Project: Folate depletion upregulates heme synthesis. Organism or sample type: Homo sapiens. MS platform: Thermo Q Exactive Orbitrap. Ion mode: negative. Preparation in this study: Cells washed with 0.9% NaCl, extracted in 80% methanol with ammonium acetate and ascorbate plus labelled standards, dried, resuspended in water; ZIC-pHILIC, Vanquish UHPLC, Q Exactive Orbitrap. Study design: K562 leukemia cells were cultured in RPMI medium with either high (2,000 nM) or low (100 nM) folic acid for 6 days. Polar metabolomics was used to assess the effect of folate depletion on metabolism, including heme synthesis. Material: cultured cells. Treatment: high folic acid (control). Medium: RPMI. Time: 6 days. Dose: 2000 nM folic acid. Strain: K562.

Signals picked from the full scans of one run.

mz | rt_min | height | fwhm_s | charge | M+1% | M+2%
185.025 | 3.90 | 1.4e5 | 11 | - | - | -
376.089 | 3.90 | 1.3e5 | 30 | - | - | -
246.062 | 3.90 | 1.2e5 | 35 | - | - | -
188.020 | 3.93 | 3.2e5 | 22 | - | - | -
152.035 | 3.93 | 2.4e5 | 35 | - | - | -
274.028 | 3.93 | 2.1e5 | 18 | 1 | 18 | -
184.982 | 3.93 | 1.4e5 | 11 | - | - | -
129.030 | 3.93 | 1.3e5 | 24 | - | - | -
402.068 | 3.93 | 1.3e5 | 24 | 1 | 23 | -
399.068 | 3.93 | 8.8e4 | 24 | - | - | -
123.020 | 3.93 | 8.2e4 | 15 | - | - | -
429.067 | 3.95 | 1.0e5 | 31 | - | - | -
473.068 | 3.95 | 8.8e4 | 12 | - | - | -
258.062 | 3.97 | 6.0e5 | 59 | - | - | -
200.056 | 3.97 | 2.8e5 | 28 | - | - | -
282.025 | 3.97 | 2.6e5 | 19 | 1 | 19 | -
421.110 | 3.97 | 1.7e5 | 40 | - | - | -
259.057 | 3.97 | 1.3e5 | 19 | - | - | -
463.082 | 3.97 | 1.0e5 | 12 | - | - | -
364.089 | 3.97 | 1.0e5 | 29 | - | - | -
314.052 | 3.99 | 2.1e5 | 24 | 1 | 7 | -
261.061 | 4.01 | 3.0e5 | 25 | - | - | -
115.003 | 4.01 | 2.8e5 | 28 | - | - | -
210.002 | 4.01 | 2.0e5 | 24 | - | - | -
197.009 | 4.01 | 1.0e5 | 15 | - | - | -
468.100 | 4.01 | 8.1e4 | 11 | - | - | -
367.031 | 4.01 | 7.9e4 | 16 | - | - | -
100.040 | 4.04 | 7.8e5 | 28 | - | - | -
348.057 | 4.04 | 4.5e5 | 34 | - | - | -
287.052 | 4.04 | 3.4e5 | 17 | - | - | -
263.041 | 4.04 | 1.6e5 | 24 | - | - | -
333.046 | 4.04 | 1.2e5 | 50 | - | - | -
139.999 | 4.04 | 1.0e5 | 19 | - | - | -
265.056 | 4.04 | 9.7e4 | 24 | - | - | -
116.035 | 4.04 | 9.4e4 | 32 | - | - | -
287.004 | 4.04 | 8.9e4 | 18 | - | - | -
83.014 | 4.04 | 8.6e4 | 30 | - | - | -
232.082 | 4.04 | 7.8e4 | 10 | - | - | -
330.047 | 4.08 | 4.8e5 | 29 | 1 | 12 | -
133.051 | 4.08 | 2.6e5 | 26 | - | - | -
177.040 | 4.08 | 2.1e5 | 26 | - | - | -
420.078 | 4.08 | 1.9e5 | 25 | 1 | 21 | -
172.958 | 4.08 | 1.6e5 | 28 | - | - | -
113.036 | 4.08 | 1.3e5 | 22 | - | - | -
161.028 | 4.08 | 1.3e5 | 24 | - | - | -
213.051 | 4.11 | 2.9e5 | 35 | - | - | -
155.083 | 4.11 | 2.4e5 | 17 | - | - | -
429.079 | 4.11 | 2.2e5 | 23 | 1 | 15 | -
110.036 | 4.11 | 1.7e5 | 13 | - | - | -
136.004 | 4.11 | 1.0e5 | 24 | - | - | -
353.099 | 4.11 | 1.0e5 | 25 | - | - | -
220.179 | 4.11 | 8.4e4 | 21 | - | - | -
181.062 | 4.11 | 8.2e4 | 32 | - | - | -
257.041 | 4.11 | 8.1e4 | 14 | - | - | -
331.031 | 4.15 | 2.6e5 | 22 | 1 | 12 | -
75.006 | 4.15 | 1.9e5 | 13 | - | - | -
103.040 | 4.15 | 1.4e5 | 26 | - | - | -
290.088 | 4.15 | 1.1e5 | 22 | - | - | -
135.971 | 4.15 | 8.2e4 | 24 | - | - | -
252.070 | 4.17 | 1.2e5 | 25 | - | - | -
184.061 | 4.19 | 2.1e5 | 17 | - | - | -
103.000 | 4.19 | 1.1e5 | 9 | - | - | -
164.035 | 4.19 | 8.8e4 | 28 | - | - | -
231.051 | 4.22 | 7.3e5 | 25 | - | - | -
129.019 | 4.22 | 6.2e5 | 15 | - | - | -
180.030 | 4.22 | 4.7e5 | 30 | 1 | 12 | -
219.015 | 4.22 | 3.3e5 | 22 | - | - | -
298.057 | 4.22 | 3.2e5 | 29 | 1 | 17 | -
155.046 | 4.22 | 3.2e5 | 39 | - | - | -
159.041 | 4.22 | 2.4e5 | 15 | - | - | -
368.110 | 4.22 | 2.3e5 | 20 | 1 | 18 | -
163.015 | 4.22 | 9.4e4 | 19 | - | - | -
379.052 | 4.22 | 8.0e4 | 21 | - | - | -
134.061 | 4.26 | 5.3e5 | 26 | - | - | -
139.015 | 4.26 | 1.5e5 | 19 | - | - | -
197.057 | 4.26 | 1.3e5 | 60 | - | - | -
195.041 | 4.26 | 9.1e4 | 19 | - | - | -
141.067 | 4.30 | 6.7e5 | 15 | - | - | -
205.035 | 4.30 | 3.4e5 | 45 | - | - | -
251.077 | 4.30 | 1.4e5 | 31 | - | - | -
74.991 | 4.30 | 1.2e5 | 17 | - | - | -
224.044 | 4.30 | 8.6e4 | 12 | - | - | -
241.035 | 4.33 | 5.3e5 | 4 | - | - | -
443.047 | 4.33 | 3.4e5 | 4 | - | - | -
415.052 | 4.33 | 2.8e5 | 4 | - | - | -
303.036 | 4.33 | 2.3e5 | 4 | - | - | -
228.015 | 4.33 | 1.7e5 | 14 | - | - | -
103.007 | 4.33 | 1.6e5 | 15 | - | - | -
359.073 | 4.33 | 1.3e5 | 10 | - | - | -
345.083 | 4.33 | 9.0e4 | 27 | - | - | -
297.025 | 4.33 | 9.0e4 | 9 | - | - | -
243.014 | 4.33 | 8.2e4 | 18 | - | - | -
239.020 | 4.33 | 8.0e4 | 10 | - | - | -
313.057 | 4.33 | 7.8e4 | 9 | - | - | -
75.011 | 4.37 | 4.0e5 | 9 | - | - | -
142.996 | 4.37 | 3.2e5 | 19 | - | - | -
351.057 | 4.37 | 2.0e5 | 18 | - | - | -
189.034 | 4.37 | 1.6e5 | 22 | - | - | -
75.026 | 4.37 | 1.5e5 | 11 | - | - | -
330.083 | 4.37 | 1.4e5 | 24 | - | - | -
